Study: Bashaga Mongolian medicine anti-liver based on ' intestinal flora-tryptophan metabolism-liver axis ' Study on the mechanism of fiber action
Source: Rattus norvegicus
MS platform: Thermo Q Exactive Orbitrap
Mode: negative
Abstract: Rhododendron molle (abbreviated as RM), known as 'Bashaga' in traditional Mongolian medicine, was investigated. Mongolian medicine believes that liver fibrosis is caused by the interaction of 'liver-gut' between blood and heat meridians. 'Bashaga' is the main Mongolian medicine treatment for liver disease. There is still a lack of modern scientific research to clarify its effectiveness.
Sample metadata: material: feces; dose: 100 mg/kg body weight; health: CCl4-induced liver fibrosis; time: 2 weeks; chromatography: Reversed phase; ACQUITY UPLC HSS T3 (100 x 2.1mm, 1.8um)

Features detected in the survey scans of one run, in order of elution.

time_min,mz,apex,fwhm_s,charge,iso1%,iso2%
2.36,251.8456,4.4e5,35,-,-,-
2.36,262.0018,2.2e5,14,-,-,-
2.36,178.8331,2.1e5,39,-,-,-
2.36,226.8235,2.1e5,39,-,-,-
2.36,176.8360,2.0e5,41,-,-,-
2.36,232.8582,1.4e5,30,-,-,-
2.36,124.8899,1.2e5,41,-,-,-
2.36,234.8554,9.5e4,30,-,-,-
2.36,207.0503,7.2e4,22,-,-,-
2.36,260.9939,7.0e4,16,-,-,-
2.36,230.8742,6.5e4,29,-,-,-
2.36,149.9120,5.8e4,39,-,-,-
2.36,297.9824,5.7e4,12,-,-,-
2.36,259.8350,5.5e4,51,-,-,-
2.36,275.0884,5.5e4,25,-,-,-
2.36,378.9292,5.2e4,10,-,-,-
2.36,208.0279,4.8e4,20,-,-,-
2.36,220.8340,4.0e4,39,-,-,-
2.36,106.9424,4.0e4,51,-,-,-
2.36,297.8268,3.8e4,35,-,-,-
2.36,172.0606,3.8e4,23,-,-,-
2.36,183.9124,3.4e4,50,-,-,-
2.36,206.1027,3.2e4,25,-,-,-
2.36,304.9836,3.0e4,12,-,-,-
2.36,277.9841,2.9e4,12,-,-,-
2.36,183.8763,2.8e4,54,-,-,-
2.36,207.8315,2.7e4,49,-,-,-
2.36,172.0057,2.6e4,10,-,-,-
2.36,129.9746,2.5e4,52,-,-,-
2.36,153.8989,2.5e4,35,-,-,-
2.36,305.8605,2.4e4,31,-,-,-
2.36,346.8429,2.4e4,25,-,-,-
2.39,103.9189,2.3e5,56,-,-,-
2.39,199.8503,8.4e4,53,-,-,-
2.39,180.8301,6.5e4,39,-,-,-
2.39,162.9127,5.7e4,45,-,-,-
2.39,233.8430,3.9e4,41,-,-,-
2.39,182.0449,3.8e4,21,-,-,-
2.39,201.9053,3.2e4,49,-,-,-
2.39,245.9040,2.8e4,20,-,-,-
2.39,251.8219,2.6e4,43,-,-,-
2.43,333.1303,1.3e5,14,-,-,-
2.43,350.1092,9.5e4,20,-,-,-
2.43,238.0023,4.4e4,8,-,-,-
2.43,355.9746,4.0e4,14,-,-,-
2.43,159.8928,3.7e4,51,-,-,-
2.43,123.9452,2.9e4,47,-,-,-
2.46,202.0285,3.4e5,10,-,-,-
2.46,244.9390,2.5e5,10,-,-,-
2.46,200.9489,2.1e5,10,-,-,-
2.46,473.1511,1.2e5,10,-,-,-
2.46,173.9252,1.0e5,66,-,-,-
2.46,261.9292,9.4e4,10,-,-,-
2.46,285.9422,7.4e4,6,-,-,-
2.46,289.9366,7.1e4,10,-,-,-
2.46,269.8790,6.9e4,10,-,-,-
2.46,178.0170,6.5e4,10,-,-,-
2.46,261.9416,6.0e4,10,-,-,-
2.46,318.1306,5.9e4,15,-,-,-
2.46,335.1459,5.7e4,12,-,-,-
2.46,228.9672,5.6e4,25,-,-,-
2.46,129.9351,5.6e4,72,-,-,-
2.46,315.8615,5.4e4,10,-,-,-
2.46,200.9968,5.0e4,10,-,-,-
2.46,344.8641,4.9e4,16,-,-,-
2.46,116.9229,4.1e4,27,-,-,-
2.46,229.9914,3.6e4,8,-,-,-
2.46,165.0217,3.6e4,10,-,-,-
2.46,195.0327,3.6e4,22,-,-,-
2.46,200.9332,3.5e4,10,-,-,-
2.46,151.0060,3.5e4,8,-,-,-
2.46,244.0460,3.4e4,10,-,-,-
2.46,234.9096,3.4e4,10,-,-,-
2.46,245.9565,3.3e4,10,-,-,-
2.46,294.1195,2.7e4,15,-,-,-
2.46,170.0448,2.6e4,17,-,-,-
2.46,163.0602,2.5e4,23,-,-,-
2.46,344.9555,2.5e4,10,-,-,-
2.46,145.0607,2.4e4,10,-,-,-
2.49,245.0777,4.3e5,10,1,9,-
2.49,101.0231,3.0e5,10,-,-,-
2.49,139.0502,2.3e5,10,-,-,-
2.49,187.1080,2.2e5,8,-,-,-
2.49,399.1143,1.8e5,10,1,12,-
2.49,184.0720,1.6e5,8,-,-,-
2.49,204.0871,1.6e5,10,-,-,-
2.49,299.9579,1.3e5,8,-,-,-
2.49,140.0818,1.1e5,8,-,-,-
2.49,218.1029,1.1e5,10,-,-,-
2.49,150.0411,1.0e5,6,-,-,-
2.49,497.1988,9.9e4,8,-,-,-
2.49,233.9721,9.8e4,6,-,-,-
2.49,291.0835,9.2e4,8,-,-,-
2.49,306.1127,8.9e4,8,-,-,-
2.49,198.0878,8.5e4,10,-,-,-
2.49,209.0119,8.1e4,8,-,-,-
2.49,519.1566,7.8e4,8,-,-,-
2.49,187.0717,7.4e4,8,-,-,-
2.49,231.0983,7.2e4,8,-,-,-
2.49,331.0340,6.3e4,8,-,-,-
2.49,238.9761,6.0e4,10,-,-,-
2.49,337.0708,5.7e4,14,-,-,-
2.49,228.0622,5.6e4,20,-,-,-
2.49,166.9952,5.5e4,10,-,-,-
2.49,163.0061,5.3e4,8,-,-,-
2.49,242.0781,5.0e4,8,-,-,-
2.49,283.9979,4.9e4,6,-,-,-
2.49,228.0986,4.9e4,6,-,-,-
2.49,264.1451,4.8e4,12,-,-,-
2.49,185.0447,4.2e4,8,-,-,-
2.49,351.1147,4.1e4,10,-,-,-
2.49,342.9875,4.0e4,8,-,-,-
2.49,306.0496,3.6e4,6,-,-,-
2.49,234.0070,3.5e4,20,-,-,-
2.49,172.9536,3.5e4,10,-,-,-
2.49,267.0178,3.4e4,8,-,-,-
2.49,263.0341,3.1e4,10,-,-,-
2.49,237.0267,3.0e4,8,-,-,-
2.49,609.2503,2.6e4,8,-,-,-
2.49,311.0985,2.5e4,12,-,-,-
2.53,153.0295,1.4e5,8,-,-,-
2.53,171.9460,1.0e5,8,-,-,-
2.53,305.1353,9.9e4,19,-,-,-
2.53,351.0024,8.9e4,11,-,-,-
2.53,188.9485,5.7e4,8,-,-,-
2.53,262.1294,5.6e4,14,-,-,-
2.53,256.9500,4.9e4,8,-,-,-
2.53,309.0397,4.0e4,11,-,-,-
2.53,233.9465,3.7e4,13,-,-,-
2.53,210.9447,3.3e4,8,-,-,-
2.53,213.8882,2.6e4,14,-,-,-
2.56,305.0811,6.3e4,13,-,-,-
2.56,261.1453,4.5e4,11,-,-,-
2.56,212.9448,4.2e4,8,-,-,-
2.56,172.0969,3.3e4,15,-,-,-
2.60,205.0282,1.6e5,11,-,-,-
2.60,280.1036,9.3e4,10,-,-,-
2.60,119.9063,4.0e4,66,-,-,-
2.60,187.9041,3.0e4,45,-,-,-
2.63,174.0398,2.0e5,16,-,-,-
2.63,275.1248,1.9e5,21,1,14,-
2.63,148.0426,1.6e5,8,-,-,-
2.63,293.9740,1.4e5,10,-,-,-
2.63,292.9661,6.2e4,10,-,-,-
2.63,281.1253,5.6e4,12,-,-,-
2.63,118.9315,5.2e4,106,-,-,-
2.63,310.9642,4.9e4,8,-,-,-
2.63,233.9523,4.4e4,8,-,-,-
2.63,116.9316,3.9e4,20,-,-,-
2.63,273.9658,3.7e4,8,-,-,-
2.63,247.1296,3.1e4,23,-,-,-
2.63,179.8409,2.9e4,8,-,-,-
2.63,256.0031,2.3e4,8,-,-,-
2.67,207.9305,4.9e5,55,-,-,-
2.67,161.9126,4.5e5,49,-,-,-
2.67,249.8486,3.9e5,12,-,-,-
2.67,221.9494,3.2e5,10,-,-,-
2.67,137.0344,2.0e5,12,-,-,-
2.67,261.8508,1.9e5,49,1,16,-
2.67,225.9260,1.3e5,10,-,-,-
2.67,267.9549,9.8e4,8,-,-,-
2.67,284.9575,9.6e4,8,-,-,-
2.67,143.0450,9.1e4,8,-,-,-
2.67,240.9235,8.5e4,8,-,-,-
2.67,175.0715,8.4e4,8,-,-,-
2.67,262.8582,7.9e4,47,-,-,-
2.67,226.9087,6.5e4,10,-,-,-
2.67,239.9030,6.4e4,54,-,-,-
2.67,162.8924,5.3e4,51,-,-,-
2.67,225.8969,4.7e4,51,-,-,-
2.67,233.9303,4.0e4,17,-,-,-
2.67,173.8704,3.9e4,18,-,-,-
2.67,174.8629,3.9e4,12,-,-,-
2.67,160.8917,3.7e4,51,-,-,-
2.67,233.8793,3.7e4,8,-,-,-
2.67,231.8943,3.6e4,71,-,-,-
2.67,127.0137,3.3e4,47,-,-,-
2.67,274.1197,2.7e4,12,-,-,-
2.67,159.9181,2.6e4,13,-,-,-
2.67,164.8944,2.6e4,43,-,-,-
2.70,272.0888,2.3e5,17,-,-,-
2.70,252.9160,1.6e5,51,-,-,-
2.70,352.8535,1.2e5,12,-,-,-
2.70,112.9979,3.1e4,88,-,-,-
2.74,747.2673,1.4e5,10,-,-,-
2.74,511.1777,6.3e4,14,-,-,-
2.77,257.9709,4.7e5,6,-,-,-
2.77,164.0568,4.4e5,6,-,-,-
2.77,236.0230,4.2e5,10,-,-,-
2.77,232.0822,3.5e5,10,-,-,-
2.77,326.0912,3.2e5,8,-,-,-
2.77,171.9096,3.2e5,31,-,-,-
2.77,144.9223,2.7e5,64,-,-,-
2.77,296.9563,2.6e5,6,-,-,-
2.77,222.0437,2.0e5,8,-,-,-
2.77,100.9323,2.0e5,41,-,-,-
2.77,129.0181,1.8e5,10,-,-,-
2.77,350.1094,1.8e5,10,-,-,-
2.77,198.0876,1.7e5,10,-,-,-
2.77,335.0916,1.7e5,10,-,-,-
2.77,201.0509,1.6e5,6,-,-,-
2.77,390.0135,1.6e5,6,-,-,-
2.77,132.9222,1.6e5,10,-,-,-
2.77,302.1356,1.5e5,16,-,-,-
2.77,288.1201,1.4e5,12,-,-,-
2.77,399.1145,1.3e5,10,-,-,-
2.77,209.0120,1.3e5,16,-,-,-
2.77,361.1253,1.1e5,10,-,-,-
2.77,258.1094,1.1e5,8,-,-,-
2.77,145.9297,1.0e5,60,-,-,-
2.77,337.0698,9.9e4,8,-,-,-
2.77,287.1248,9.8e4,23,-,-,-
2.77,542.1845,9.5e4,6,-,-,-
2.77,358.1620,9.3e4,8,-,-,-
2.77,328.1512,8.9e4,8,-,-,-
2.77,797.2547,8.7e4,8,-,-,-
2.77,473.1511,8.7e4,6,-,-,-
2.77,215.1031,8.4e4,17,-,-,-
2.77,261.0073,8.3e4,27,-,-,-
2.77,250.0024,8.3e4,8,-,-,-
2.77,113.9249,7.7e4,45,-,-,-
2.77,229.1189,7.7e4,19,-,-,-
2.77,252.0987,7.6e4,8,-,-,-
2.77,314.1357,7.6e4,17,-,-,-
2.77,206.0122,7.5e4,8,-,-,-
2.77,266.0340,7.0e4,10,-,-,-
2.77,276.0726,6.5e4,8,-,-,-
2.77,226.0828,6.4e4,13,-,-,-
2.77,268.0496,5.9e4,15,-,-,-
2.77,701.2612,5.5e4,6,-,-,-
2.77,232.1187,5.3e4,23,-,-,-
2.80,245.1140,4.9e5,13,-,-,-
2.80,307.0967,4.4e5,8,1,23,-
2.80,320.0444,4.2e5,8,1,30,-
2.80,281.0335,3.4e5,10,-,-,-
2.80,234.0073,3.3e5,10,-,-,-
2.80,320.0987,3.2e5,8,-,-,-
2.80,108.0190,3.1e5,8,-,-,-
2.80,307.0493,3.1e5,13,-,-,-
2.80,287.9814,3.0e5,8,-,-,-
2.80,152.0221,2.9e5,8,-,-,-
2.80,180.0657,2.6e5,13,-,-,-
2.80,216.0983,2.6e5,8,-,-,-
2.80,179.0010,2.6e5,10,-,-,-
2.80,289.1403,2.5e5,8,-,-,-
2.80,277.0386,2.4e5,10,-,-,-
2.80,301.1038,2.3e5,12,-,-,-
2.80,154.0498,2.3e5,10,-,-,-
2.80,349.1613,2.2e5,13,-,-,-
2.80,200.0557,2.2e5,15,-,-,-
2.80,279.0178,2.2e5,13,-,-,-
2.80,223.0276,2.1e5,13,-,-,-
2.80,224.0923,2.0e5,8,-,-,-
2.80,237.0071,2.0e5,10,-,-,-
2.80,313.1404,2.0e5,13,-,-,-
2.80,253.0386,1.9e5,13,-,-,-
2.80,251.0229,1.9e5,15,-,-,-
2.80,356.0835,1.9e5,8,-,-,-
2.80,340.1509,1.9e5,10,-,-,-
2.80,225.0434,1.8e5,8,-,-,-
2.80,207.0325,1.8e5,10,-,-,-
2.80,839.2289,1.7e5,10,-,-,-
2.80,278.0340,1.6e5,15,-,-,-
2.80,216.0507,1.6e5,8,-,-,-
2.80,193.0168,1.6e5,21,-,-,-
2.80,260.0775,1.4e5,13,-,-,-
2.80,234.0979,1.4e5,10,-,-,-
2.80,195.0325,1.4e5,10,-,-,-
2.80,619.1719,1.4e5,8,-,-,-
2.80,173.0922,1.3e5,10,-,-,-
2.80,316.1510,1.3e5,13,-,-,-
2.80,677.1769,1.3e5,10,-,-,-
2.80,217.0171,1.3e5,19,-,-,-
2.80,347.1458,1.3e5,8,-,-,-
2.80,294.0290,1.2e5,10,-,-,-
2.80,271.1299,1.2e5,13,-,-,-
2.80,152.0340,1.1e5,16,-,-,-
2.80,305.0809,1.1e5,14,-,-,-
2.80,308.0446,1.1e5,13,-,-,-
2.80,284.1251,1.1e5,16,-,-,-
2.80,227.0225,1.1e5,12,-,-,-
2.80,333.0287,1.1e5,25,-,-,-
2.80,239.0228,1.1e5,10,-,-,-
2.80,270.1094,1.1e5,10,-,-,-
2.80,319.0965,1.1e5,13,-,-,-
2.80,242.1144,1.1e5,13,-,-,-
2.80,300.1206,1.1e5,10,-,-,-
2.80,437.0257,1.1e5,8,-,-,-
2.80,365.0660,1.1e5,8,-,-,-
2.80,218.0664,1.0e5,13,-,-,-
2.80,360.1412,1.0e5,10,-,-,-
2.80,280.0495,1.0e5,10,-,-,-
2.80,246.0618,9.7e4,13,-,-,-
2.80,321.0755,9.6e4,10,-,-,-
2.80,338.0552,9.5e4,10,-,-,-
2.80,228.0985,9.4e4,13,-,-,-
2.80,116.0340,9.1e4,12,-,-,-
2.80,235.0819,9.1e4,8,-,-,-
2.80,273.1456,8.3e4,8,-,-,-
2.80,240.0875,8.3e4,27,-,-,-
2.80,294.1194,8.3e4,13,-,-,-
2.80,259.0391,8.1e4,10,-,-,-
2.80,191.0553,8.1e4,8,-,-,-
2.80,240.0986,8.0e4,17,-,-,-
2.80,506.1985,7.7e4,10,-,-,-
2.80,345.1302,7.6e4,10,-,-,-
2.80,221.0662,7.4e4,10,-,-,-
2.80,336.0759,7.3e4,13,-,-,-
2.80,315.1197,7.2e4,25,-,-,-
2.80,248.0774,7.1e4,10,-,-,-
2.80,341.1355,6.4e4,23,-,-,-
2.80,173.0558,6.3e4,8,-,-,-
2.80,190.0173,6.2e4,13,-,-,-
2.80,166.0500,5.9e4,40,-,-,-
2.80,297.1454,5.6e4,27,-,-,-
2.80,327.1561,5.5e4,17,-,-,-
2.80,185.0559,5.2e4,19,-,-,-
2.80,356.1459,3.8e4,10,-,-,-
2.84,273.0728,4.9e5,13,-,-,-
2.84,321.0285,3.3e5,10,-,-,-
2.84,259.1298,2.9e5,15,-,-,-
2.84,248.0231,2.5e5,13,-,-,-
2.84,230.0666,2.3e5,15,-,-,-
2.84,250.0389,1.7e5,13,-,-,-
2.84,170.0449,1.4e5,21,-,-,-
2.84,432.1744,1.3e5,8,-,-,-
2.84,221.0120,1.3e5,13,-,-,-
2.84,515.1253,1.2e5,8,-,-,-
2.84,203.0555,1.2e5,10,-,-,-
2.84,243.0983,1.1e5,15,-,-,-
2.84,237.0437,1.1e5,25,-,-,-
2.84,462.1742,1.1e5,8,-,-,-
2.84,209.0484,1.0e5,10,-,-,-
2.84,144.0655,9.8e4,15,-,-,-
2.84,249.0074,9.4e4,10,-,-,-
2.84,306.1195,8.9e4,10,-,-,-
2.84,276.0545,8.4e4,19,-,-,-
2.84,243.1348,7.9e4,8,-,-,-
2.84,415.1722,7.6e4,15,-,-,-
2.84,294.0652,6.8e4,8,-,-,-
2.84,317.1352,6.2e4,19,-,-,-
2.84,373.1726,5.5e4,10,-,-,-
2.84,342.1304,5.5e4,13,-,-,-
2.84,270.0618,5.4e4,15,-,-,-
2.84,352.0705,5.0e4,10,-,-,-
2.84,289.1039,4.9e4,10,-,-,-
2.84,298.1043,4.9e4,17,-,-,-
2.87,261.0437,5.0e5,8,-,-,-
2.87,108.0441,2.8e5,8,-,-,-
2.87,216.9439,2.4e5,8,-,-,-
2.87,303.1195,2.3e5,15,-,-,-
2.87,264.9681,2.0e5,8,-,-,-
2.87,214.0715,1.8e5,13,-,-,-
2.87,120.0442,1.8e5,10,-,-,-
2.87,285.1091,1.7e5,10,-,-,-
2.87,276.0177,1.7e5,10,-,-,-
2.87,239.0592,1.5e5,10,-,-,-
2.87,364.1256,1.4e5,8,-,-,-
2.87,265.0386,1.4e5,19,-,-,-
2.87,257.1141,1.3e5,15,-,-,-
2.87,234.0438,1.2e5,17,-,-,-
2.87,204.0871,1.2e5,13,-,-,-
2.87,244.0823,1.2e5,17,-,-,-
2.87,262.0931,1.2e5,16,-,-,-
2.87,306.0652,1.1e5,13,-,-,-
2.87,235.0278,1.0e5,21,-,-,-
2.87,199.9412,1.0e5,8,-,-,-
2.87,249.0976,1.0e5,10,-,-,-
2.87,247.0820,9.9e4,10,-,-,-
2.87,205.0711,9.5e4,15,-,-,-
2.87,255.1348,9.4e4,8,-,-,-
2.87,353.1718,9.3e4,10,-,-,-
2.87,210.0877,9.2e4,10,-,-,-
2.87,136.0392,9.1e4,10,-,-,-
2.87,293.0336,8.8e4,10,-,-,-
2.87,292.0497,8.8e4,21,-,-,-
2.87,130.0498,8.2e4,17,-,-,-
2.87,283.1298,8.1e4,13,-,-,-
2.87,215.0555,7.7e4,13,-,-,-
2.87,245.0663,7.7e4,21,-,-,-
2.87,233.0665,7.2e4,8,-,-,-
2.87,217.0712,6.8e4,28,-,-,-
2.87,309.0649,5.4e4,21,-,-,-
2.87,307.0128,5.3e4,19,-,-,-
2.87,301.1403,5.2e4,15,-,-,-
2.87,322.0599,4.9e4,17,-,-,-
2.91,262.0391,4.1e5,8,-,-,-
2.91,186.0763,3.9e5,13,-,-,-
2.91,226.0352,3.9e5,8,-,-,-
2.91,220.0280,3.7e5,15,-,-,-
2.91,264.0548,2.1e5,8,-,-,-
2.91,417.0974,2.0e5,10,-,-,-
2.91,477.1715,1.9e5,8,1,47,-
2.91,298.0601,1.9e5,10,-,-,-
2.91,291.9954,1.7e5,17,-,-,-
2.91,295.0492,1.7e5,13,-,-,-
2.91,215.1396,1.7e5,10,-,-,-
2.91,272.0776,1.6e5,15,-,-,-
2.91,288.0548,1.6e5,8,-,-,-
2.91,286.0026,1.5e5,8,-,-,-
